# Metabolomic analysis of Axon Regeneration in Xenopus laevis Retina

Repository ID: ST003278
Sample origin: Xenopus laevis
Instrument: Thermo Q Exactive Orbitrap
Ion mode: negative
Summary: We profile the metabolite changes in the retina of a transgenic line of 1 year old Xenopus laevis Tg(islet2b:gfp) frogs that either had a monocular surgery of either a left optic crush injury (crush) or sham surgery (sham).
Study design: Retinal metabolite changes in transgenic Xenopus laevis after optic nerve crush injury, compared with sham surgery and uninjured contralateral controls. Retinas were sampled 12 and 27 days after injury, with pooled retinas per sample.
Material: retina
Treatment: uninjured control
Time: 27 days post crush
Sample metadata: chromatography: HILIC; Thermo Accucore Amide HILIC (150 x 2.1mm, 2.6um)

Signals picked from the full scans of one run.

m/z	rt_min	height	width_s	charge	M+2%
172.8674	3.62	1.2e5	4	-	-
172.0839	3.62	1.1e5	5	-	-
178.8150	3.62	1.1e5	4	-	-
159.8688	3.62	1.1e5	3	-	-
128.9587	3.62	1.0e5	4	-	-
180.9727	3.62	9.7e4	4	-	-
162.9816	3.62	9.6e4	4	-	-
148.0066	3.62	9.2e4	4	-	-
227.7939	3.62	9.1e4	4	-	-
176.8169	3.62	8.7e4	4	-	-
125.8982	3.62	7.8e4	4	-	-
174.0942	3.62	7.7e4	4	-	-
182.8963	3.62	7.6e4	4	-	-
172.0913	3.62	7.6e4	4	-	-
191.8548	3.62	7.5e4	4	-	-
136.9090	3.62	7.4e4	4	-	-
166.8326	3.62	7.1e4	4	-	-
204.9439	3.62	6.9e4	4	-	-
135.9701	3.62	6.7e4	4	-	-
209.8337	3.62	6.3e4	4	-	-
186.0016	3.62	6.2e4	5	-	-
214.8799	3.62	6.2e4	4	-	-
345.1841	3.62	6.2e4	4	-	-
142.8958	3.62	5.9e4	7	-	-
126.8801	3.62	5.4e4	6	-	-
185.8653	3.62	5.4e4	4	-	-
257.8196	3.62	5.2e4	4	-	-
248.9608	3.62	4.8e4	4	-	-
215.1382	3.62	4.7e4	4	-	-
309.9590	3.62	4.6e4	4	-	-
219.8554	3.62	4.2e4	4	-	-
91.0008	3.62	4.0e4	14	-	-
105.0182	3.62	3.6e4	5	-	-
127.8964	3.62	3.5e4	4	-	-
258.9163	3.62	3.5e4	4	-	-
197.8029	3.62	3.4e4	8	-	-
188.9328	3.62	3.3e4	4	-	-
128.8772	3.62	3.2e4	6	-	-
231.9318	3.62	3.1e4	4	-	-
201.1224	3.62	3.1e4	4	-	-
145.9410	3.62	3.0e4	4	-	-
144.8941	3.62	2.9e4	4	-	-
180.8131	3.62	2.7e4	5	-	-
141.8673	3.62	2.7e4	5	-	-
157.8625	3.62	2.6e4	5	-	-
216.8770	3.62	2.6e4	7	-	-
159.8446	3.62	2.6e4	6	-	-
161.8752	3.62	2.5e4	6	-	-
129.9750	3.62	2.5e4	5	-	-
169.8735	3.62	2.5e4	4	-	-
293.0899	3.62	2.3e4	4	-	-
157.9669	3.62	2.3e4	8	-	-
197.8125	3.62	2.2e4	3	-	-
249.0996	3.62	2.2e4	4	-	-
248.8874	3.62	2.2e4	4	-	-
188.8610	3.62	2.2e4	4	-	-
208.8266	3.62	2.2e4	7	-	-
177.8443	3.62	2.2e4	4	-	-
321.1033	3.62	2.1e4	7	-	-
263.1156	3.62	2.1e4	4	-	-
172.0271	3.62	2.1e4	4	-	-
118.0136	3.62	2.1e4	7	-	-
238.8585	3.62	2.1e4	4	-	-
222.8299	3.62	2.0e4	4	-	-
224.8269	3.62	2.0e4	4	-	-
138.0048	3.62	2.0e4	4	-	-
316.9486	3.62	2.0e4	4	-	-
180.8119	3.62	2.0e4	6	-	-
179.8414	3.62	1.8e4	7	-	-
171.8705	3.62	1.8e4	4	-	-
174.8644	3.62	1.7e4	7	-	-
197.8895	3.62	1.7e4	5	-	-
181.8995	3.62	1.6e4	4	-	-
159.8594	3.62	1.6e4	5	-	-
300.0317	3.62	1.5e4	4	-	-
191.9287	3.62	1.5e4	6	-	-
213.8027	3.62	1.4e4	4	-	-
178.9037	3.62	1.4e4	4	-	-
165.8359	3.62	1.4e4	5	-	-
90.9793	3.62	1.3e4	4	-	-
312.7317	3.62	1.3e4	4	-	-
182.8100	3.62	1.2e4	9	-	-
229.7910	3.62	1.2e4	4	-	-
267.7483	3.62	1.1e4	5	-	-
135.0749	3.62	1.0e4	6	-	-
257.9194	3.62	1.0e4	9	-	-
203.8441	3.62	9.8e3	8	-	-
131.0351	3.62	9.5e3	4	-	-
254.0125	3.62	8.5e3	4	-	-
215.8684	3.62	8.4e3	3	-	-
273.8276	3.62	8.3e3	9	-	-
174.9554	3.62	8.1e3	4	-	-
108.9346	3.62	7.7e3	4	-	-
158.0716	3.62	7.6e3	10	-	-
183.8478	3.62	7.4e3	9	-	-
226.8240	3.62	6.6e3	3	-	-
91.0053	3.62	6.5e3	6	-	-
222.8113	3.62	6.5e3	6	-	-
245.7930	3.62	6.3e3	3	-	-
275.8244	3.62	6.2e3	7	-	-
233.1126	3.62	6.2e3	6	-	-
136.8609	3.66	1.0e5	6	-	-
107.9927	3.66	2.5e4	5	-	-
789.4108	3.66	8.3e3	10	-	-
68.9944	3.69	6.3e4	7	-	-
105.9593	3.69	2.6e4	7	-	-
87.7124	3.69	8.1e3	10	-	-
91.0044	3.76	3.4e4	8	-	-
439.6846	3.76	3.0e4	4	-	-
300.0969	3.76	2.5e4	9	-	-
197.8133	3.76	2.3e4	4	-	-
518.0747	3.76	1.3e4	8	-	-
486.0685	3.76	9.4e3	17	-	-
432.0966	3.76	8.8e3	12	-	-
468.0778	3.76	7.6e3	5	-	-
156.0559	3.78	7.0e4	5	-	-
194.9881	3.78	5.9e4	25	-	-
142.8957	3.78	4.1e4	6	-	-
105.9593	3.78	3.4e4	8	-	-
594.3224	3.78	2.3e4	13	1	-
443.6786	3.78	2.2e4	5	-	-
469.7131	3.78	1.6e4	7	-	-
197.8009	3.78	1.6e4	7	-	-
498.2801	3.78	1.1e4	13	1	-
231.8182	3.78	1.1e4	6	-	-
178.9767	3.80	6.5e4	26	-	-
262.9762	3.80	2.8e4	25	-	-
246.8051	3.80	1.8e4	9	-	-
484.2645	3.80	1.1e4	21	-	-
224.9826	3.80	7.3e3	17	-	-
248.8025	3.80	7.1e3	9	-	-
789.4496	3.80	7.1e3	7	-	-
233.8275	3.80	7.1e3	6	-	-
164.0040	3.82	2.3e4	6	-	-
112.9816	3.82	1.1e4	6	-	-
105.0182	3.83	6.1e4	7	-	-
229.7909	3.83	9.9e3	4	-	-
146.9075	3.83	9.8e3	15	-	-
293.1770	3.83	7.1e3	9	-	-
172.0829	3.89	1.2e5	8	-	-
107.9927	3.89	7.2e4	6	-	-
135.9700	3.89	6.9e4	9	-	-
197.8019	3.89	4.6e4	10	-	-
185.8652	3.89	4.2e4	10	-	-
222.0801	3.89	4.0e4	12	-	-
179.8632	3.89	9.9e3	14	-	-
152.9246	3.89	8.3e3	12	-	-
145.0497	3.89	8.1e3	9	-	-
68.9944	3.90	6.4e4	14	-	-
80.9733	3.90	2.2e4	6	-	-
81.9770	3.90	9.9e3	3	-	-
114.0163	3.90	6.9e3	5	-	-
197.8026	3.94	8.8e4	6	-	-
132.8641	3.94	7.1e4	9	-	-
238.8583	3.94	4.5e4	9	-	-
243.7553	3.94	4.3e4	16	-	-
180.8118	3.94	4.1e4	16	-	-
161.8750	3.94	3.0e4	17	-	-
469.7128	3.94	2.7e4	9	-	-
132.8631	3.94	2.5e4	13	-	-
191.9313	3.94	2.2e4	29	-	-
429.1452	3.94	2.1e4	14	-	-
131.9893	3.94	1.9e4	16	-	-
172.0652	3.94	1.9e4	6	-	-
87.7071	3.94	1.9e4	14	-	-
395.1760	3.94	1.8e4	16	-	-
170.9436	3.94	1.8e4	6	-	-
108.9009	3.94	1.8e4	16	-	-
180.8779	3.94	1.6e4	22	-	-
413.6506	3.94	1.6e4	12	-	-
438.2435	3.94	1.4e4	15	-	-
336.8593	3.94	1.4e4	9	-	-
156.8726	3.94	9.1e3	6	-	-
87.7061	3.94	7.5e3	12	-	-
148.0066	3.97	1.4e5	14	-	-
135.9701	3.97	1.3e5	6	-	-
178.8149	3.97	1.3e5	9	-	-
260.1407	3.97	1.3e5	14	-	-
176.8167	3.97	1.2e5	5	-	-
224.8034	3.97	1.2e5	15	-	-
309.9587	3.97	1.0e5	5	-	-
186.0015	3.97	1.0e5	5	-	-
214.8797	3.97	1.0e5	7	-	-
250.1118	3.97	9.9e4	8	-	-
246.1249	3.97	9.9e4	14	1	-
345.1839	3.97	9.8e4	4	1	-
248.9607	3.97	9.8e4	4	-	-
298.0968	3.97	8.7e4	6	-	-
328.1283	3.97	8.3e4	6	-	-
336.0782	3.97	8.1e4	14	1	-
300.0972	3.97	7.8e4	5	-	-
222.0801	3.97	7.8e4	14	-	-
139.0011	3.97	7.8e4	8	-	-
105.9593	3.97	7.3e4	4	-	-
284.0811	3.97	7.1e4	4	-	-
228.9939	3.97	7.1e4	19	-	-
206.0125	3.97	7.0e4	14	-	-
314.1128	3.97	6.8e4	4	-	-
293.0896	3.97	6.8e4	6	-	-
236.0959	3.97	6.3e4	17	-	-
443.6787	3.97	6.3e4	5	-	-
142.8957	3.97	6.0e4	10	-	-
219.0905	3.97	6.0e4	5	-	-
241.7579	3.97	6.0e4	6	-	-
213.8026	3.97	5.9e4	5	-	-
270.0655	3.97	5.9e4	14	-	-
118.0036	3.97	5.4e4	5	-	-
418.0813	3.97	5.3e4	7	-	-
118.0136	3.97	5.1e4	5	-	-
437.6876	3.97	5.0e4	9	-	-
258.9161	3.97	5.0e4	15	-	-
321.1031	3.97	4.9e4	10	-	-
188.9326	3.97	4.9e4	14	-	-
226.8014	3.97	4.8e4	5	-	-
178.8798	3.97	4.4e4	7	-	-
192.9285	3.97	4.3e4	4	-	-
220.8141	3.97	4.3e4	4	-	-
128.8771	3.97	4.1e4	6	-	-
110.9989	3.97	4.1e4	12	-	-
300.0316	3.97	4.1e4	4	-	-
164.0041	3.97	4.0e4	6	-	-
257.0469	3.97	3.9e4	15	-	-
107.9847	3.97	3.8e4	9	-	-
231.9316	3.97	3.8e4	15	-	-
182.9880	3.97	3.7e4	16	-	-
209.0614	3.97	3.7e4	5	-	-
222.8297	3.97	3.6e4	17	-	-
191.0000	3.97	3.6e4	16	-	-
318.0874	3.97	3.6e4	8	-	-
325.1847	3.97	3.3e4	13	-	-
302.0286	3.97	3.3e4	4	-	-
263.1153	3.97	3.3e4	16	-	-
239.7603	3.97	3.3e4	18	-	-
215.7997	3.97	3.2e4	16	-	-
352.0730	3.97	3.1e4	8	-	-
311.9559	3.97	3.0e4	6	-	-
224.0772	3.97	2.9e4	16	-	-
244.8069	3.97	2.9e4	6	-	-
252.1089	3.97	2.8e4	4	-	-
196.9466	3.97	2.8e4	8	-	-
203.9468	3.97	2.7e4	5	-	-
467.7158	3.97	2.6e4	16	-	-
228.7986	3.97	2.6e4	14	-	-
287.0782	3.97	2.6e4	18	-	-
144.8940	3.97	2.6e4	18	-	-
130.9557	3.97	2.5e4	16	-	-
368.0843	3.97	2.4e4	19	-	-
789.3973	3.97	2.4e4	7	-	-
264.1357	3.97	2.3e4	15	-	-
240.8554	3.97	2.3e4	18	-	-
138.0047	3.97	2.3e4	10	-	-
178.9037	3.97	2.2e4	5	-	-
408.1796	3.97	2.2e4	17	-	-
204.7912	3.97	2.0e4	16	-	-
127.0003	3.97	1.9e4	12	-	-
125.8720	3.97	1.9e4	10	-	-
168.8748	3.97	1.9e4	17	-	-
98.9056	3.97	1.9e4	19	-	-
229.7910	3.97	1.8e4	7	-	-
140.9119	3.97	1.8e4	15	-	-
422.2306	3.97	1.7e4	13	-	-
384.9361	3.97	1.6e4	6	-	-
138.0187	3.97	1.6e4	16	-	-
287.1518	3.97	1.5e4	9	-	-
103.0138	3.97	1.5e4	14	-	-
75.0075	3.97	1.5e4	12	-	-
183.9197	3.97	1.5e4	15	-	-
252.0143	3.97	1.4e4	18	-	-
119.9928	3.97	1.3e4	16	-	-
163.8463	3.97	1.2e4	6	-	-
120.9268	3.97	1.1e4	14	-	-
100.9037	3.97	1.1e4	13	-	-
441.6818	3.99	1.2e5	6	-	-
439.6847	3.99	1.1e5	12	-	-
107.9927	3.99	9.7e4	4	-	-
144.9909	3.99	9.7e4	21	-	-
102.9557	3.99	7.7e4	4	-	-
126.9349	3.99	4.8e4	18	-	-
218.8170	3.99	3.7e4	18	-	-
445.6757	3.99	3.6e4	13	-	-
277.1309	3.99	3.6e4	16	-	-
88.0028	3.99	3.4e4	13	-	-
92.9269	3.99	3.1e4	5	-	-
258.9848	3.99	3.0e4	9	-	-
94.9239	3.99	2.7e4	4	-	-
216.8768	3.99	2.6e4	21	-	-
471.7099	3.99	2.5e4	21	-	-
238.0930	3.99	2.4e4	17	-	-
272.0625	3.99	2.4e4	4	-	-
312.9732	3.99	2.3e4	36	-	-
311.1689	3.99	1.8e4	36	-	-
265.1481	3.99	1.8e4	35	-	-
131.0350	3.99	1.7e4	10	-	-
89.0232	3.99	1.6e4	15	-	-
236.0807	3.99	1.5e4	14	-	-
436.0717	3.99	1.3e4	7	-	-
309.0669	3.99	1.2e4	10	-	-
146.8910	3.99	1.1e4	14	-	-
294.9824	4.01	3.5e4	75	-	-
179.8619	4.01	1.4e4	18	-	-
433.2361	4.01	1.0e4	18	-	-
84.9894	4.01	8.6e3	10	-	-
187.1066	4.03	7.7e4	12	-	-
90.9948	4.03	3.1e4	6	-	-
224.8267	4.03	2.7e4	18	-	-
172.1471	4.03	2.6e4	7	-	-
91.0097	4.03	2.2e4	12	-	-
162.8428	4.03	2.2e4	8	-	-
87.7093	4.03	1.9e4	15	-	-
115.0026	4.03	1.3e4	9	-	-
182.8099	4.03	1.1e4	20	-	-
201.1223	4.04	5.8e4	14	-	-
192.9284	4.04	2.6e4	8	-	-
288.0880	4.04	1.7e4	15	-	-
112.9872	4.04	1.5e4	7	-	-
195.8163	4.04	1.5e4	8	-	-
114.0163	4.04	1.3e4	13	-	-
194.9881	4.06	6.4e4	5	-	-
421.2271	4.06	6.3e4	32	-	-
344.9792	4.06	5.6e4	146	-	-
259.0012	4.06	2.4e4	4	-	-
159.8444	4.08	1.3e5	6	-	-
180.9725	4.08	1.2e5	6	-	-
158.9778	4.08	9.8e4	13	1	16
215.1380	4.08	7.6e4	8	-	-
443.6787	4.08	7.4e4	5	-	-
165.8358	4.08	6.4e4	9	-	-
172.0923	4.08	6.3e4	12	-	-
171.8703	4.08	6.1e4	12	-	-
145.9408	4.08	5.8e4	12	-	-
259.8165	4.08	5.7e4	16	-	-
172.0934	4.08	5.0e4	7	-	-
118.9297	4.08	4.9e4	16	-	-
141.8671	4.08	4.6e4	10	-	-
211.8055	4.08	4.5e4	14	-	-
316.9482	4.08	4.5e4	9	-	-
172.1102	4.08	3.9e4	9	-	-
469.7131	4.08	3.8e4	5	-	-
121.0033	4.08	3.8e4	18	-	-
153.9913	4.08	3.7e4	18	-	-
148.9490	4.08	3.7e4	12	-	-
210.8235	4.08	3.5e4	8	-	-
128.9320	4.08	3.4e4	21	-	-
172.1479	4.08	2.8e4	10	-	-
129.9749	4.08	2.7e4	14	-	-
135.0749	4.08	2.5e4	8	-	-
220.0975	4.08	2.4e4	15	-	-
131.0353	4.08	2.3e4	8	-	-
158.0716	4.08	2.1e4	16	-	-
117.0196	4.08	2.1e4	17	-	-
87.7110	4.08	2.0e4	8	-	-
247.8903	4.08	2.0e4	8	-	-
195.8169	4.08	2.0e4	8	-	-
182.0220	4.08	2.0e4	19	-	-
789.3821	4.08	1.9e4	12	-	-
423.2075	4.08	1.9e4	20	-	-
144.0559	4.08	1.9e4	13	-	-
335.9986	4.08	1.9e4	14	-	-
164.9279	4.08	1.8e4	10	-	-
245.7928	4.08	1.8e4	20	-	-
144.8927	4.08	1.7e4	18	-	-
163.9074	4.08	1.7e4	16	-	-
300.0933	4.08	1.6e4	13	-	-
183.8478	4.08	1.5e4	8	-	-
87.7121	4.08	1.4e4	16	-	-
170.0713	4.08	1.4e4	8	-	-
168.8356	4.08	1.4e4	18	-	-
993.4967	4.08	1.4e4	6	-	-
87.7082	4.08	1.3e4	15	-	-
411.6532	4.08	1.2e4	10	-	-
518.0746	4.09	1.4e4	15	-	-
248.9606	4.11	8.4e4	8	-	-
221.8522	4.11	8.4e4	6	-	-
231.0709	4.11	3.2e4	10	-	-
249.0995	4.11	2.9e4	17	-	-
257.9192	4.11	2.7e4	8	-	-
119.9459	4.11	2.2e4	16	-	-
174.8643	4.11	2.2e4	23	-	-
172.0265	4.11	2.0e4	10	-	-
254.0123	4.11	1.7e4	12	-	-
192.0509	4.11	1.6e4	9	-	-
194.9238	4.11	1.6e4	24	-	-
384.9358	4.11	1.5e4	7	-	-
172.0952	4.11	1.4e4	14	-	-
84.0078	4.11	1.4e4	15	-	-
230.7663	4.11	1.3e4	6	-	-
232.7640	4.11	1.1e4	18	-	-
237.8615	4.11	9.5e3	9	-	-
146.9378	4.13	1.2e5	9	-	-
179.9022	4.13	1.2e5	15	-	-
209.8335	4.13	1.1e5	7	-	-
185.8652	4.13	9.8e4	8	-	-
219.8551	4.13	9.6e4	7	-	-
125.8981	4.13	9.2e4	9	1	55
182.8961	4.13	9.1e4	6	-	-
227.7939	4.13	8.0e4	5	-	-
169.8734	4.13	7.5e4	15	-	-
144.9909	4.13	7.0e4	4	-	-
159.8780	4.13	6.6e4	5	-	-
204.9437	4.13	6.4e4	6	-	-
